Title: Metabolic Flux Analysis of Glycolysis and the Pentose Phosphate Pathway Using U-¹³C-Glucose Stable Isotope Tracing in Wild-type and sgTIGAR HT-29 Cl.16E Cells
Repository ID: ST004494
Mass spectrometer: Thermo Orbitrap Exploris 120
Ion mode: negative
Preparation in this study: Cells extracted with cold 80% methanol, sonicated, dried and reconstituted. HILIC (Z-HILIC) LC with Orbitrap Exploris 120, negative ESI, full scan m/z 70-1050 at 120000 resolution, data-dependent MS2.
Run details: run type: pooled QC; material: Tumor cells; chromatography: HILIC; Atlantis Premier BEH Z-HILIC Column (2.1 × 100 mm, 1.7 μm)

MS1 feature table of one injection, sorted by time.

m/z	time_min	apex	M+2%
96.020	6.06	2.1e5	-
551.113	6.06	2.1e5	-
80.002	6.06	2.0e5	-
160.038	6.06	2.0e5	-
161.022	6.06	1.7e5	-
144.032	6.06	1.7e5	-
117.021	6.06	1.6e5	-
133.027	6.06	1.5e5	-
146.035	6.06	1.4e5	-
154.062	6.07	9.2e5	-
114.056	6.07	2.8e5	-
204.988	6.07	2.2e5	-
567.087	6.08	3.0e5	-
482.102	6.08	2.1e5	-
649.090	6.08	1.4e5	-
364.082	6.09	2.7e5	-
489.993	6.09	2.6e5	-
767.246	6.09	1.9e5	-
184.002	6.09	1.4e5	-
428.067	6.09	1.4e5	-
306.077	6.09	1.2e5	-
146.966	6.10	2.1e5	-
571.984	6.10	1.2e5	-
96.960	6.11	4.6e5	-
378.982	6.11	1.7e5	-
319.043	6.12	3.2e5	-
199.001	6.12	3.0e5	-
447.063	6.12	2.1e5	-
131.035	6.12	1.5e5	-
282.958	6.12	1.4e5	-
349.054	6.12	6.3e5	-
236.988	6.12	5.5e5	-
236.023	6.12	2.8e5	-
235.991	6.12	1.7e5	-
513.097	6.13	1.0e6	9
439.096	6.13	8.4e5	-
275.008	6.13	8.1e5	-
129.019	6.13	3.7e5	-
378.971	6.13	1.8e5	-
314.965	6.13	1.4e5	-
356.990	6.14	1.2e6	-
485.073	6.14	1.3e5	-
377.993	6.15	6.6e5	-
537.063	6.15	1.9e5	-
681.011	6.15	1.8e5	-
118.942	6.15	1.7e5	-
800.960	6.15	1.3e5	-
421.957	6.15	1.3e5	-
93.021	6.15	8.8e5	-
97.959	6.15	6.0e5	-
336.858	6.15	5.3e5	-
176.917	6.15	5.2e5	-
456.807	6.15	4.1e5	-
196.931	6.15	3.9e5	-
617.892	6.15	3.7e5	-
260.839	6.15	3.4e5	-
79.957	6.15	3.2e5	-
195.927	6.15	3.1e5	-
145.027	6.15	2.7e5	-
135.042	6.15	2.6e5	-
737.841	6.15	2.5e5	-
236.884	6.15	2.5e5	-
639.875	6.15	2.5e5	-
80.002	6.15	2.5e5	-
497.943	6.15	2.5e5	-
96.020	6.15	2.2e5	-
160.038	6.15	2.1e5	-
260.873	6.15	2.0e5	-
218.905	6.15	1.9e5	-
358.839	6.15	1.8e5	-
121.016	6.15	1.8e5	-
146.035	6.15	1.7e5	-
203.082	6.15	1.7e5	-
519.924	6.15	1.7e5	-
280.026	6.15	1.5e5	-
197.885	6.15	1.5e5	-
144.032	6.15	1.5e5	-
180.883	6.15	1.4e5	-
759.823	6.15	1.3e5	-
857.790	6.15	1.3e5	-
393.010	6.16	7.1e5	-
134.895	6.16	4.9e5	-
523.048	6.16	4.5e5	16
156.927	6.16	2.1e5	-
238.891	6.16	1.6e5	-
295.893	6.16	1.4e5	-
541.908	6.16	1.3e5	-
827.976	6.16	1.3e5	-
117.929	6.16	1.2e5	-
294.993	6.17	1.0e6	-
196.894	6.17	5.0e5	-
252.915	6.17	4.1e5	-
708.025	6.17	3.0e5	-
200.945	6.17	2.8e5	-
293.997	6.17	2.1e5	-
136.892	6.17	1.9e5	-
178.884	6.17	1.8e5	-
372.970	6.17	1.8e5	-
337.040	6.17	1.4e5	-
545.030	6.17	1.2e5	-
